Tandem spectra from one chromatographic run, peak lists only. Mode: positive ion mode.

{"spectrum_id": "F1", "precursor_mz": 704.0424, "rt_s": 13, "mz": [644.016,436.871,362.924,362.844,352.894,313.035,306.977,294.939,227.954,226.952,219.077,218.921,216.921,200.041,191.077,177.062,158.964,90.977], "intensity": [0.06,0.02,0.11,0.03,0.02,0.02,0.02,0.03,0.06,1.00,0.02,0.02,0.03,0.03,0.09,0.05,0.22,0.03]}

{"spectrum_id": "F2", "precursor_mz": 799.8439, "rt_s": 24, "mz": [799.844,671.937,484.140,414.970,413.966,372.064,324.891,322.891,268.057,266.933,264.941,256.820,218.076,204.055,203.053,203.022,176.067,149.019], "intensity": [1.00,0.13,0.06,0.05,0.09,0.07,0.09,0.06,0.03,0.04,0.04,0.06,0.03,0.05,0.24,0.04,0.10,0.15]}

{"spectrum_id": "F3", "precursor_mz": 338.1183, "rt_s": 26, "mz": [221.017,219.078,218.077,218.031,203.054,188.068,176.067,174.086,173.139,161.020,149.014,127.038,116.990], "intensity": [0.19,0.09,1.00,0.04,0.07,0.06,0.07,0.32,0.04,0.14,0.05,0.04,0.13]}

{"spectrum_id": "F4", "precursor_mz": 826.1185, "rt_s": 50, "mz": [624.029,623.031,622.029,540.004,206.099,205.097,189.074,188.071,159.093,146.060], "intensity": [0.02,0.14,1.00,0.02,0.02,0.10,0.06,0.47,0.01,0.04]}

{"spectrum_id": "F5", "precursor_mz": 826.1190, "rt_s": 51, "mz": [624.031,623.032,622.028,540.006,206.099,205.097,189.074,188.071,146.060], "intensity": [0.02,0.14,1.00,0.02,0.01,0.10,0.06,0.38,0.03]}

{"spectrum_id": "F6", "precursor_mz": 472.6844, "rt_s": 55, "mz": [382.170,337.153,310.065,268.127,244.094,241.079,240.135,230.076,226.083,213.046,202.084,195.041,187.072,185.056,169.063,129.104,102.055,84.047], "intensity": [0.37,0.36,0.23,0.28,0.17,0.17,0.86,0.58,0.18,0.35,0.23,0.23,1.00,0.26,0.21,0.23,0.36,0.37]}

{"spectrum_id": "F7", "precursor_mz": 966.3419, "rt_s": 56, "mz": [966.342,945.342,891.302,853.304,852.296,819.088,742.120,633.231,621.425,612.236,586.179,568.168,519.185,470.149,422.171,303.102,244.096,214.119], "intensity": [1.00,0.02,0.02,0.02,0.02,0.02,0.01,0.02,0.02,0.01,0.02,0.02,0.02,0.05,0.02,0.02,0.02,0.02]}

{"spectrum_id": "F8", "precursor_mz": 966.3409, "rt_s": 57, "mz": [966.340,949.326,949.249,944.343,909.315,863.316,741.299,740.287,734.256,594.236,540.147,532.640,520.173,519.188,471.153,470.149,447.201,188.070], "intensity": [1.00,0.02,0.02,0.02,0.03,0.01,0.02,0.04,0.02,0.02,0.01,0.01,0.02,0.02,0.02,0.10,0.03,0.02]}

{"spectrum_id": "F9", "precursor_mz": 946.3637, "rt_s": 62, "mz": [869.320,852.304,741.285,740.289,723.254,611.246,594.218,498.203,497.204,448.169,383.169,382.171,373.135,344.121,268.131,244.095,240.135,230.078], "intensity": [0.18,0.14,0.45,1.00,0.17,0.29,0.22,0.14,0.42,0.16,0.14,0.51,0.21,0.14,0.16,0.19,0.20,0.25]}

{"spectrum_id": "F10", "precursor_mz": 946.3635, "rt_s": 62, "mz": [869.336,742.287,741.277,740.283,723.257,612.235,611.241,594.214,566.214,497.198,480.172,382.170,373.137,344.122,268.131,244.093,240.134,230.077], "intensity": [0.20,0.20,0.39,1.00,0.19,0.20,0.31,0.18,0.22,0.57,0.20,0.44,0.19,0.21,0.20,0.19,0.26,0.28]}

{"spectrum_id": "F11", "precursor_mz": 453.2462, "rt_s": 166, "mz": [445.251,428.226,283.104,261.160,257.159,255.109,243.144,234.168,233.164,201.088,175.120,173.093,172.072,158.092,129.103,121.085,120.081,86.097], "intensity": [0.20,0.05,0.06,0.08,0.08,0.06,0.10,0.07,0.38,0.06,0.18,0.11,0.06,0.10,0.08,0.10,1.00,0.06]}

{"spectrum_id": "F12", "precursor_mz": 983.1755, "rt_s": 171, "mz": [364.157,363.154,362.151,319.164,318.161,261.102], "intensity": [0.03,0.20,1.00,0.05,0.27,0.02]}

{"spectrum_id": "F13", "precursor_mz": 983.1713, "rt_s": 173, "mz": [364.159,363.154,362.150,319.163,318.161,261.103], "intensity": [0.02,0.20,1.00,0.05,0.29,0.01]}

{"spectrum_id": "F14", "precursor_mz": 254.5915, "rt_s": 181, "mz": [215.082,158.025,140.018,139.061,138.055,131.075,127.019,126.037,125.048,121.090,121.053,120.081,120.045,114.033,112.019,103.056,102.037,94.066], "intensity": [0.07,0.13,0.19,0.09,1.00,0.11,0.07,0.10,0.07,0.08,0.07,0.11,0.09,0.07,0.10,0.08,0.09,0.10]}

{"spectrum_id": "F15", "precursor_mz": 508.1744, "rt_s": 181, "mz": [267.079,263.049,234.118,232.097,230.085,202.145,198.059,155.090,154.086,154.032,152.053,126.037,122.060,120.044,114.036,102.036,100.022,94.066], "intensity": [0.20,0.30,0.25,0.16,0.93,0.19,0.34,0.11,1.00,0.19,0.18,0.14,0.40,0.23,0.15,0.22,0.13,0.50]}

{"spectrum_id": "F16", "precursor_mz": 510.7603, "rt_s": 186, "mz": [445.251,314.181,263.102,257.163,243.145,236.111,235.107,217.097,201.088,190.086,185.129,175.119,175.086,173.092,172.072,158.092,130.065,120.081], "intensity": [0.20,0.04,0.25,0.06,0.07,0.14,1.00,0.06,0.04,0.08,0.04,0.13,0.14,0.05,0.05,0.08,0.07,0.22]}

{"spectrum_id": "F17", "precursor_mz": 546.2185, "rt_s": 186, "mz": [497.201,382.171,337.152,327.096,310.068,268.127,244.092,240.134,230.078,223.108,214.120,202.079,177.101,169.060,167.087,166.086,121.084,120.081], "intensity": [0.15,0.10,0.18,0.08,0.09,0.10,0.07,0.30,0.18,0.50,0.09,0.09,0.24,0.10,0.10,0.90,0.08,1.00]}

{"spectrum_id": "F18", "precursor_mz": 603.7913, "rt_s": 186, "mz": [575.297,574.294,446.253,445.251,431.156,421.172,403.160,370.160,302.098,284.087,256.094,243.144,235.108,233.165,175.119,169.061,158.093,120.081], "intensity": [0.21,0.69,0.19,0.79,0.19,0.20,0.30,0.15,0.65,0.78,0.15,0.19,0.29,0.18,0.34,0.29,0.15,1.00]}

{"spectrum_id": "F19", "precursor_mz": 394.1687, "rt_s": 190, "mz": [392.128,382.100,370.138,365.081,338.081,327.099,313.084,300.058,296.058,295.062,288.086,245.058,242.047,215.118,206.045,121.081,120.081,103.054], "intensity": [0.06,0.11,0.07,0.11,0.05,0.13,0.15,0.08,0.06,0.06,0.11,0.06,0.07,0.06,0.07,0.07,1.00,0.06]}

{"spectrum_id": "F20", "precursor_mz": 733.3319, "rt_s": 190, "mz": [646.334,645.330,574.294,561.179,446.255,445.251,389.130,361.135,359.120,260.087,244.091,242.077,203.067,187.072,185.055,175.119,175.071,120.080], "intensity": [0.34,1.00,0.48,0.13,0.14,0.55,0.18,0.12,0.14,0.18,0.14,0.49,0.17,0.37,0.35,0.17,0.21,0.13]}

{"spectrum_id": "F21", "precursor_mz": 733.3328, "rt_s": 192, "mz": [646.335,645.331,575.297,574.294,446.255,445.252,389.130,359.119,260.088,244.093,242.077,203.067,187.072,185.056,175.119,175.071,159.076,120.081], "intensity": [0.34,1.00,0.13,0.45,0.13,0.62,0.14,0.16,0.18,0.15,0.57,0.22,0.45,0.46,0.23,0.26,0.13,0.20]}

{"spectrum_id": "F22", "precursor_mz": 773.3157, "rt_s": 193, "mz": [759.419,758.412,690.238,646.338,645.333,575.301,574.293,543.166,525.159,445.250,371.119,343.127,325.117,284.086,242.078,214.081,185.055,175.118], "intensity": [0.26,0.43,0.25,0.30,1.00,0.15,0.47,0.28,0.23,0.54,0.38,0.18,0.15,0.16,0.47,0.23,0.16,0.17]}

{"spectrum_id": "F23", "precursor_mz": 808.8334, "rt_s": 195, "mz": [761.283,758.412,646.339,645.335,614.204,574.295,446.255,445.249,442.155,428.141,414.162,371.119,354.071,313.114,256.093,238.082,187.072,175.118], "intensity": [0.16,0.46,0.41,1.00,0.15,0.59,0.21,0.66,0.38,0.26,0.16,0.18,0.15,0.50,0.44,0.19,0.36,0.29]}

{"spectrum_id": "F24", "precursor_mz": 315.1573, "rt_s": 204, "mz": [277.093,271.130,251.081,245.069,233.069,229.106,207.054,189.042,184.091,181.037,163.026,149.018,121.084,120.081,119.071,103.056], "intensity": [0.09,0.05,0.11,0.05,0.14,0.06,0.14,0.05,0.04,0.09,0.06,0.05,0.17,1.00,0.06,0.12]}

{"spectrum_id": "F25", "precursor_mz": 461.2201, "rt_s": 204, "mz": [320.127,283.104,274.112,261.161,235.106,226.081,201.090,175.110,173.060,172.074,145.061,129.103,127.052,121.087,120.081,118.088,115.051,102.053], "intensity": [0.08,0.05,0.05,0.06,0.10,0.07,0.11,0.14,0.05,0.13,0.09,0.14,0.12,0.11,1.00,0.10,0.09,0.06]}

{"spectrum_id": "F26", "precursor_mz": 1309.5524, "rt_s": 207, "mz": [1309.552,1135.455,1022.415,1021.412,893.373,892.368,874.357,822.334,821.330,803.320,749.382,708.248,690.237,602.313,561.180,543.168,489.230,418.192], "intensity": [1.00,0.10,0.18,0.36,0.16,0.37,0.12,0.19,0.43,0.17,0.10,0.26,0.15,0.26,0.12,0.11,0.34,0.11]}

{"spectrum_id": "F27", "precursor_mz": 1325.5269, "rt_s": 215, "mz": [1220.497,1074.425,1073.421,1045.415,927.355,926.340,909.323,870.327,869.331,852.301,741.288,740.282,723.265,611.242,586.250,497.197,382.178,373.133], "intensity": [0.19,0.19,0.53,0.14,0.22,0.60,0.31,0.15,0.58,0.22,0.37,1.00,0.20,0.42,0.16,0.32,0.17,0.21]}

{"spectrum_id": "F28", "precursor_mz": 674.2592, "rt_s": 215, "mz": [624.739,608.221,567.913,526.180,443.175,383.200,382.129,316.113,291.130,254.124,253.118,240.136,235.107,209.056,136.083,120.082], "intensity": [0.05,0.05,0.05,0.06,0.06,0.05,0.05,0.08,0.05,0.07,0.20,0.07,0.08,0.05,0.06,1.00]}

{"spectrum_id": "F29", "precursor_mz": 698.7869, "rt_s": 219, "mz": [611.245,594.218,498.199,497.200,382.172,337.151,324.155,306.144,268.129,244.093,240.134,235.108,230.078,207.113,177.087,159.077,121.084,120.081], "intensity": [0.11,0.08,0.07,0.24,0.15,0.12,0.11,0.09,0.13,0.07,0.21,0.22,0.12,0.17,0.75,0.08,0.09,1.00]}

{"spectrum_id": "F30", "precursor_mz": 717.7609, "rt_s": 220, "mz": [717.761,709.751,709.255,682.744,682.243,673.735,649.186,615.724,542.184,483.154,482.654,470.165,469.665,434.148,337.149,235.108,177.087,120.081], "intensity": [1.00,0.10,0.09,0.15,0.19,0.09,0.08,0.10,0.07,0.08,0.14,0.09,0.19,0.08,0.07,0.08,0.23,0.64]}

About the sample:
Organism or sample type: Homo sapiens
MS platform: maXis
This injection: material: plasma
Project: S aureus infection biomarkers
Keywords: GNPS, Metabolomics, plasma, human
